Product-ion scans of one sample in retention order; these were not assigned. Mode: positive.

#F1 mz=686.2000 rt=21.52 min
data = [(341.010, 95), (341.982, 53), (343.104, 123), (355.056, 134), (356.106, 73), (357.073, 158), (429.095, 473), (430.110, 360), (431.085, 999)]

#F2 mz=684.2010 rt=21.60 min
data = [(149.045, 342), (221.084, 477), (225.043, 359), (239.095, 188), (281.051, 179), (285.010, 245), (341.018, 984), (355.070, 745), (359.028, 999), (429.088, 431)]

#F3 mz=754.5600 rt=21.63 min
data = [(361.292, 212), (362.284, 269), (363.256, 52), (392.325, 996), (393.311, 999), (394.297, 199), (735.624, 350), (736.611, 135)]

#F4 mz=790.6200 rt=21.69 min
data = [(125.000, 42), (184.073, 999), (185.077, 240), (186.078, 101)]

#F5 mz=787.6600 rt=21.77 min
data = [(184.028, 999), (184.998, 191), (186.180, 83), (769.842, 147)]

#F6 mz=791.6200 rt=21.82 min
data = [(125.000, 40), (184.073, 999), (185.077, 343), (186.078, 239), (187.081, 30)]

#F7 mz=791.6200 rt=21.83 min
data = [(184.017, 999), (184.973, 384), (185.992, 242), (186.944, 36)]

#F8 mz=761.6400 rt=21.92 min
data = [(184.062, 999), (185.021, 185), (742.727, 136)]

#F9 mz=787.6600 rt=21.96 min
data = [(184.017, 999), (184.972, 258), (186.034, 91), (769.647, 213)]

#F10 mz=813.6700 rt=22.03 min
data = [(183.988, 999), (184.988, 303), (185.985, 105), (795.701, 266)]

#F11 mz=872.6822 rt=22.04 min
data = [(183.988, 61), (812.732, 43), (813.632, 199), (814.734, 999), (842.374, 79), (854.824, 59), (855.692, 30)]

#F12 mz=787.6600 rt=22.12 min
data = [(184.040, 999), (184.997, 256), (186.030, 91), (769.720, 200)]

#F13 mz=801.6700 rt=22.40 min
data = [(184.037, 999), (185.045, 266), (186.071, 75), (783.107, 31), (783.804, 197)]

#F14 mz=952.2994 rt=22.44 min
data = [(237.088, 186), (607.216, 42), (681.252, 79), (902.355, 125), (903.356, 999)]

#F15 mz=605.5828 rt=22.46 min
data = [(299.233, 848), (300.304, 39), (345.408, 42), (346.324, 710), (569.698, 59), (570.579, 922), (588.533, 999)]

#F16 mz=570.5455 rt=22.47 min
data = [(135.032, 107), (149.072, 67), (207.179, 55), (225.220, 526), (254.313, 251), (271.330, 125), (272.317, 999), (299.274, 451), (328.376, 174), (496.593, 99)]

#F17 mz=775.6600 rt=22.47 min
data = [(184.009, 999), (184.966, 273), (185.999, 116), (757.635, 191)]

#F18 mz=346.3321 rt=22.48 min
data = [(81.049, 83), (95.071, 76), (97.133, 92), (121.030, 188), (135.035, 223), (149.036, 125), (253.223, 110), (254.245, 528), (271.275, 177), (272.254, 999)]

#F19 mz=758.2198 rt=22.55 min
data = [(149.045, 765), (184.073, 343), (221.084, 540), (225.043, 375), (281.051, 999), (299.062, 972), (341.018, 715), (355.070, 505), (359.029, 724), (415.037, 623)]

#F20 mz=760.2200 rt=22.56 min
data = [(149.045, 545), (184.073, 999), (221.085, 319), (225.043, 221), (281.051, 514), (282.051, 229), (299.062, 476), (341.018, 301), (359.029, 301), (415.037, 231)]

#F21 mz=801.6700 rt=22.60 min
data = [(183.988, 999), (184.991, 257), (185.983, 90), (783.770, 187)]

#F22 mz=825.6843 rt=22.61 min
data = [(184.047, 999), (184.870, 41), (764.705, 31), (765.712, 180), (766.690, 226), (807.756, 200)]

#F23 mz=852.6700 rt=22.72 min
data = [(183.991, 999), (184.986, 196), (186.023, 49), (669.742, 34), (792.622, 155), (793.647, 273)]

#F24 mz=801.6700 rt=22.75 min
data = [(184.032, 999), (185.027, 211), (185.992, 65), (783.725, 174)]

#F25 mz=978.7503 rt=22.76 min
data = [(120.966, 108), (254.248, 999), (282.279, 321), (374.206, 47), (375.210, 44), (604.533, 49), (605.535, 43), (626.520, 44), (627.522, 45), (978.737, 269)]

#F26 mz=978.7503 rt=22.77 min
data = [(254.153, 999), (282.223, 243), (374.174, 53), (599.581, 59), (627.620, 122), (654.625, 75), (696.495, 39), (723.487, 34), (724.523, 110), (725.536, 59)]

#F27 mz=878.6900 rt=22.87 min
data = [(183.990, 999), (184.992, 181), (186.053, 49)]

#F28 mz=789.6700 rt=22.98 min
data = [(184.031, 999), (185.022, 273), (186.023, 91), (771.753, 195)]

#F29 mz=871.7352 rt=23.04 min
data = [(268.091, 631), (269.116, 335), (633.490, 137), (688.568, 830), (787.501, 541), (811.817, 203), (812.635, 999), (813.727, 627), (852.628, 170), (853.766, 320)]

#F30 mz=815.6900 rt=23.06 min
data = [(184.076, 999), (185.071, 291), (186.038, 95), (797.196, 32), (797.823, 251)]

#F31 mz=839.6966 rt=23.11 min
data = [(184.016, 999), (779.728, 147), (780.695, 85), (821.771, 244)]

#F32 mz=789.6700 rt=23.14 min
data = [(184.068, 999), (185.035, 286), (186.043, 93), (771.753, 221)]

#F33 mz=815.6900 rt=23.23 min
data = [(184.039, 999), (185.015, 289), (186.016, 96), (797.857, 237)]

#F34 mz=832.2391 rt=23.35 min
data = [(149.045, 341), (221.085, 436), (225.043, 195), (281.051, 393), (285.010, 220), (299.062, 381), (341.018, 229), (355.070, 999), (359.029, 225), (415.037, 237)]

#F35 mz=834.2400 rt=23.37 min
data = [(149.045, 581), (221.084, 669), (225.043, 298), (239.095, 266), (281.051, 479), (285.010, 345), (299.062, 497), (355.070, 999), (356.070, 445), (357.067, 604)]

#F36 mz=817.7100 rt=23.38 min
data = [(184.009, 999), (184.993, 269), (186.002, 84), (799.757, 118)]

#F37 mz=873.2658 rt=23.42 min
data = [(268.173, 45), (309.305, 116), (689.668, 57), (690.701, 55), (813.534, 999), (814.643, 611), (838.021, 38), (854.802, 168), (855.964, 102), (864.306, 41)]

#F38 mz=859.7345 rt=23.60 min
data = [(184.056, 324), (385.290, 232), (386.418, 238), (474.432, 999), (475.406, 991), (621.304, 141), (799.757, 161), (800.706, 269), (829.959, 571), (841.824, 811)]

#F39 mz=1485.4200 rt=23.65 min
data = [(823.841, 716), (824.765, 831), (858.498, 563), (867.745, 576), (900.703, 655), (1097.133, 553), (1175.830, 924), (1423.051, 999), (1467.144, 899), (1468.837, 526)]

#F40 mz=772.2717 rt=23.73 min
data = [(149.045, 538), (167.055, 92), (207.032, 132), (221.084, 999), (225.043, 691), (239.095, 405), (281.051, 370), (295.103, 224), (299.062, 347), (355.070, 116)]

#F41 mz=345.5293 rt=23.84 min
data = [(144.836, 70), (153.177, 145), (156.123, 110), (187.148, 89), (199.237, 64), (242.293, 164), (242.980, 98), (284.996, 262), (327.349, 999), (328.391, 398)]

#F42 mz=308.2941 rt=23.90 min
data = [(129.165, 194), (154.187, 328), (168.181, 999), (171.179, 265), (176.089, 301), (194.194, 383), (209.204, 422), (218.089, 208), (290.259, 321), (291.295, 329)]

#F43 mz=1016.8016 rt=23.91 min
data = [(120.966, 999), (308.295, 812), (310.310, 206), (402.237, 212), (428.253, 199), (430.269, 395), (431.271, 197), (608.508, 177), (706.488, 216), (734.516, 182)]

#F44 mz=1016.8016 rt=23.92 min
data = [(308.264, 999), (310.287, 428), (430.278, 149), (705.541, 217), (706.551, 488), (707.576, 242), (708.562, 272), (709.580, 150), (733.582, 136), (734.551, 314)]

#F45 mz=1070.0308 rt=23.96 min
data = [(345.696, 526), (465.651, 795), (467.558, 250), (627.674, 143), (723.524, 448), (724.597, 834), (725.716, 999), (1013.791, 200), (1051.884, 208), (1067.271, 156)]

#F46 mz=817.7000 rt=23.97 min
data = [(184.105, 999), (185.005, 250), (186.036, 64), (798.865, 188), (799.798, 140)]

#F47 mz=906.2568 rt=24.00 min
data = [(149.045, 245), (184.073, 999), (221.084, 323), (225.043, 211), (281.051, 215), (285.010, 161), (299.062, 182), (341.017, 357), (355.070, 505), (359.028, 362)]

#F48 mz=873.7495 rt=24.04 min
data = [(153.024, 47), (184.073, 999), (185.077, 168), (186.080, 79), (202.104, 43), (309.886, 47), (355.332, 51), (539.532, 44), (632.161, 49), (760.884, 45)]

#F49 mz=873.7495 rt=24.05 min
data = [(183.981, 501), (309.301, 547), (635.359, 673), (690.388, 567), (814.793, 592), (815.764, 896), (838.648, 355), (855.700, 985), (856.556, 999), (864.527, 405)]

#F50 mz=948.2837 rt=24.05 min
data = [(603.562, 999), (726.198, 191), (815.665, 151), (817.745, 150), (820.895, 216), (837.717, 569), (889.694, 177), (930.944, 338), (931.874, 776), (932.817, 475)]

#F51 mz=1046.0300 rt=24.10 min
data = [(603.593, 855), (740.632, 241), (766.096, 271), (837.864, 303), (985.878, 418), (986.805, 405), (1027.088, 254), (1027.886, 999), (1028.847, 796), (1037.612, 444)]

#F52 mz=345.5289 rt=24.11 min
data = [(175.046, 122), (191.200, 106), (197.122, 107), (217.180, 103), (253.126, 117), (257.211, 131), (285.268, 152), (289.138, 152), (327.235, 999), (328.234, 624)]

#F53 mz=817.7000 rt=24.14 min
data = [(184.024, 999), (185.012, 278), (186.044, 95), (799.796, 260)]

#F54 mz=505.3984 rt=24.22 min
data = [(123.052, 45), (139.077, 45), (253.101, 58), (445.445, 97), (447.366, 73), (459.454, 84), (477.486, 46), (487.401, 517), (488.375, 258), (497.044, 999)]

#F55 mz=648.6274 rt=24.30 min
data = [(300.349, 32), (630.697, 999), (631.579, 39)]

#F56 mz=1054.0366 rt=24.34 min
data = [(465.431, 242), (466.552, 209), (467.566, 72), (611.488, 198), (707.647, 201), (708.563, 485), (709.593, 999), (710.588, 73), (1035.932, 164), (1036.857, 74)]

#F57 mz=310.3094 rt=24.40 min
data = [(122.986, 55), (139.061, 49), (222.113, 43), (268.215, 38), (275.254, 99), (278.342, 46), (286.971, 47), (292.129, 203), (293.310, 151), (310.313, 999)]

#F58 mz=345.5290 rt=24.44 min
data = [(179.099, 328), (213.013, 172), (225.132, 160), (283.340, 160), (285.151, 625), (286.262, 181), (304.029, 170), (305.079, 160), (327.289, 999), (328.265, 657)]

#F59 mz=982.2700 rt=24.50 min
data = [(149.045, 988), (221.084, 999), (225.043, 688), (239.095, 380), (281.051, 881), (299.062, 916), (341.018, 681), (355.070, 761), (359.029, 717), (415.037, 366)]

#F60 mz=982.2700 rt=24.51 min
data = [(281.071, 887), (282.099, 360), (341.067, 366), (355.087, 491), (429.100, 999), (430.141, 597), (431.117, 632), (503.133, 615), (504.173, 499), (505.163, 536)]

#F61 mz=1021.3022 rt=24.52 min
data = [(282.218, 98), (308.260, 96), (310.297, 999), (311.315, 77), (613.627, 146), (663.709, 88), (851.776, 86), (936.634, 175), (960.914, 65), (1003.785, 82)]

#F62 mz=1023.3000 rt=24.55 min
data = [(310.289, 829), (311.299, 597), (717.545, 352), (852.780, 404), (937.597, 999), (963.865, 477), (993.747, 360), (994.825, 426), (1005.049, 464), (1005.998, 458)]

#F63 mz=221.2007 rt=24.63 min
data = [(150.164, 93), (160.976, 267), (162.028, 131), (163.060, 283), (164.157, 115), (175.183, 186), (180.011, 86), (193.209, 133), (203.081, 999), (203.969, 122)]

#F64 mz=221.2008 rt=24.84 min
data = [(123.053, 98), (133.131, 65), (151.152, 97), (161.128, 176), (162.010, 173), (165.116, 59), (180.184, 74), (193.212, 195), (203.126, 999), (204.236, 265)]

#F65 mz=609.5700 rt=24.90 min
data = [(137.007, 152), (138.028, 74), (151.026, 120), (165.040, 76), (249.176, 258), (250.190, 215), (267.216, 999), (268.219, 956), (324.299, 71), (590.654, 114)]

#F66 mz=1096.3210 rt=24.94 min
data = [(751.608, 298), (752.578, 765), (787.584, 324), (789.715, 205), (1037.812, 412), (1038.955, 243), (1074.940, 302), (1079.093, 999), (1080.027, 400), (1081.046, 171)]

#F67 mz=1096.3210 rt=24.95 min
data = [(471.389, 219), (751.587, 999), (786.820, 293), (787.798, 414), (788.733, 376), (789.887, 166), (814.846, 357), (815.845, 202), (1077.976, 312), (1078.909, 636)]

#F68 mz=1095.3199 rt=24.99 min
data = [(428.299, 133), (750.673, 341), (785.580, 439), (786.651, 199), (787.722, 999), (799.928, 147), (813.567, 271), (1036.093, 125), (1077.042, 161), (1077.839, 311)]

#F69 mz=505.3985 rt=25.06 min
data = [(253.107, 135), (417.200, 139), (444.108, 76), (445.381, 219), (447.259, 173), (449.536, 99), (487.452, 733), (488.466, 165), (496.210, 189), (497.020, 999)]

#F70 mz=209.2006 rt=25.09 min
data = [(100.139, 185), (139.117, 181), (149.055, 578), (152.145, 260), (153.154, 155), (167.108, 414), (181.117, 119), (182.150, 501), (191.164, 999), (192.225, 222)]

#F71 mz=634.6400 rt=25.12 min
data = [(252.269, 102), (253.272, 124), (264.269, 774), (265.272, 999), (266.278, 295), (282.279, 188), (283.282, 238), (284.285, 73), (368.389, 109), (616.637, 201)]

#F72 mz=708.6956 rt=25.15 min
data = [(227.232, 48), (411.345, 175), (435.431, 45), (523.605, 57), (632.760, 811), (648.556, 42), (650.690, 999), (663.444, 163), (690.742, 408), (691.623, 201)]

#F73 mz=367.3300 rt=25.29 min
data = [(133.044, 734), (145.043, 922), (147.042, 660), (159.086, 999), (173.130, 512), (213.165, 294), (219.198, 627), (241.209, 718), (255.246, 741), (311.297, 287)]

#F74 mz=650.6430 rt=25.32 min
data = [(279.304, 75), (280.350, 83), (300.319, 227), (328.349, 65), (395.391, 69), (469.371, 51), (590.468, 49), (632.685, 999), (633.551, 120), (650.640, 676)]

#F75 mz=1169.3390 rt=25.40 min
data = [(732.651, 129), (821.715, 166), (825.878, 135), (835.740, 178), (856.958, 159), (1111.219, 263), (1147.880, 138), (1152.151, 441), (1153.054, 999), (1160.787, 157)]

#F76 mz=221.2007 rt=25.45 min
data = [(113.078, 88), (150.976, 92), (161.147, 286), (163.142, 160), (165.200, 91), (175.197, 124), (191.233, 102), (201.237, 102), (203.179, 999), (204.178, 81)]

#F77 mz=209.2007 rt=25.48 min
data = [(100.074, 188), (124.053, 157), (139.078, 237), (148.947, 574), (152.121, 242), (153.078, 180), (166.989, 371), (182.164, 506), (191.000, 999), (192.072, 233)]

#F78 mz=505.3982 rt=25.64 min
data = [(253.218, 101), (281.092, 85), (283.143, 91), (417.274, 83), (445.538, 226), (447.443, 98), (461.394, 81), (487.527, 541), (488.509, 179), (496.952, 999)]

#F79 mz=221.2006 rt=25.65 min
data = [(123.071, 98), (136.155, 126), (137.110, 88), (147.080, 93), (161.070, 130), (175.203, 139), (179.178, 153), (193.192, 253), (203.138, 999), (204.204, 99)]

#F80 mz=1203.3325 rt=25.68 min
data = [(149.045, 806), (221.084, 999), (225.042, 705), (239.095, 350), (281.051, 671), (285.010, 436), (299.062, 734), (341.017, 629), (355.069, 700), (359.029, 643)]

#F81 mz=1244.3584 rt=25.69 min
data = [(896.785, 167), (897.896, 209), (1087.031, 96), (1113.034, 134), (1185.298, 99), (1209.929, 95), (1212.884, 86), (1214.923, 108), (1227.010, 999), (1228.049, 598)]

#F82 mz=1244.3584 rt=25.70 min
data = [(761.826, 75), (836.656, 83), (895.830, 139), (924.750, 87), (1185.231, 84), (1196.236, 76), (1209.127, 107), (1214.570, 100), (1226.140, 999), (1227.080, 669)]

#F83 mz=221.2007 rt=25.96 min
data = [(123.143, 104), (139.143, 126), (149.959, 310), (161.108, 376), (162.155, 192), (165.054, 180), (175.181, 317), (177.140, 231), (203.102, 999), (204.171, 215)]

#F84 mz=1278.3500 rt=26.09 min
data = [(281.036, 473), (341.035, 474), (355.053, 774), (356.130, 511), (429.083, 999), (430.117, 474), (431.172, 265), (503.192, 395), (505.057, 235), (1261.437, 282)]

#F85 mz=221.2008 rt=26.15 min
data = [(113.025, 97), (136.102, 160), (161.125, 230), (161.976, 134), (163.131, 156), (165.214, 98), (175.053, 229), (177.220, 110), (193.037, 189), (203.177, 999)]

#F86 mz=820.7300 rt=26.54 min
data = [(521.510, 470), (522.524, 750), (523.514, 661), (547.520, 378), (548.525, 281), (549.528, 348), (574.567, 295), (575.547, 421), (603.586, 391), (803.766, 999)]

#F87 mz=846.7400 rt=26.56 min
data = [(547.605, 174), (548.600, 355), (549.601, 349), (574.617, 189), (575.606, 208), (600.642, 189), (601.635, 269), (811.855, 87), (829.037, 129), (829.875, 999)]

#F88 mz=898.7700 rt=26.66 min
data = [(597.734, 41), (598.969, 106), (599.997, 512), (600.661, 583), (601.449, 292), (602.455, 64), (862.787, 61), (863.817, 41), (880.927, 999), (881.610, 734)]

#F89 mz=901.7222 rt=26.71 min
data = [(599.536, 85), (601.557, 36), (619.575, 225), (620.888, 41), (621.531, 999), (622.465, 48), (623.499, 247), (883.739, 56), (884.755, 37)]

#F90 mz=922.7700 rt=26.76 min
data = [(575.762, 759), (576.602, 999), (577.423, 311), (599.642, 129), (624.619, 159), (625.583, 239), (648.589, 204), (905.094, 560), (905.834, 415), (906.663, 107)]

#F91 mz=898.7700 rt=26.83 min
data = [(597.551, 46), (598.596, 142), (599.599, 175), (600.617, 174), (601.603, 228), (602.617, 192), (603.619, 175), (863.830, 68), (880.967, 268), (881.871, 999)]

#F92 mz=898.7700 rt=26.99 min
data = [(575.646, 337), (576.617, 915), (577.609, 728), (600.601, 103), (601.605, 104), (624.601, 175), (625.612, 208), (863.876, 78), (880.941, 189), (881.872, 999)]

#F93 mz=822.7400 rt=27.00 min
data = [(521.516, 325), (522.546, 896), (523.525, 938), (548.540, 750), (549.544, 999), (550.555, 819), (551.530, 790), (576.579, 423), (577.568, 595), (805.800, 449)]

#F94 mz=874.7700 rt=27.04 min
data = [(573.777, 420), (574.745, 959), (575.662, 713), (576.582, 828), (577.528, 333), (601.755, 387), (602.654, 999), (603.559, 463), (856.908, 792), (857.801, 676)]

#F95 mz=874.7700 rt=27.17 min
data = [(574.610, 87), (575.633, 190), (576.613, 300), (577.623, 306), (599.600, 85), (600.625, 266), (601.609, 300), (839.873, 88), (856.921, 176), (857.883, 999)]

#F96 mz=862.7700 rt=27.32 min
data = [(562.505, 391), (563.513, 639), (564.503, 660), (565.511, 683), (576.513, 325), (588.510, 410), (589.515, 476), (602.544, 445), (603.507, 560), (845.778, 999)]

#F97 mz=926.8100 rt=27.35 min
data = [(576.734, 208), (577.710, 181), (578.679, 244), (604.696, 209), (626.706, 324), (627.674, 162), (652.673, 400), (653.639, 159), (909.055, 999), (909.808, 651)]

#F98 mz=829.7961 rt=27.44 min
data = [(523.562, 551), (524.469, 82), (570.602, 999), (571.400, 194), (812.785, 61)]

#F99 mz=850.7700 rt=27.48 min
data = [(549.622, 346), (550.612, 999), (551.574, 871), (575.658, 176), (576.648, 617), (577.618, 770), (578.615, 426), (579.601, 463), (605.642, 175), (833.863, 300)]

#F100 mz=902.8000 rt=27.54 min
data = [(601.725, 410), (602.659, 999), (603.585, 564), (604.569, 387), (605.549, 167), (866.887, 51), (867.863, 49), (884.903, 447), (885.830, 382)]

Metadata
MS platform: LTQ Velos ETD
Run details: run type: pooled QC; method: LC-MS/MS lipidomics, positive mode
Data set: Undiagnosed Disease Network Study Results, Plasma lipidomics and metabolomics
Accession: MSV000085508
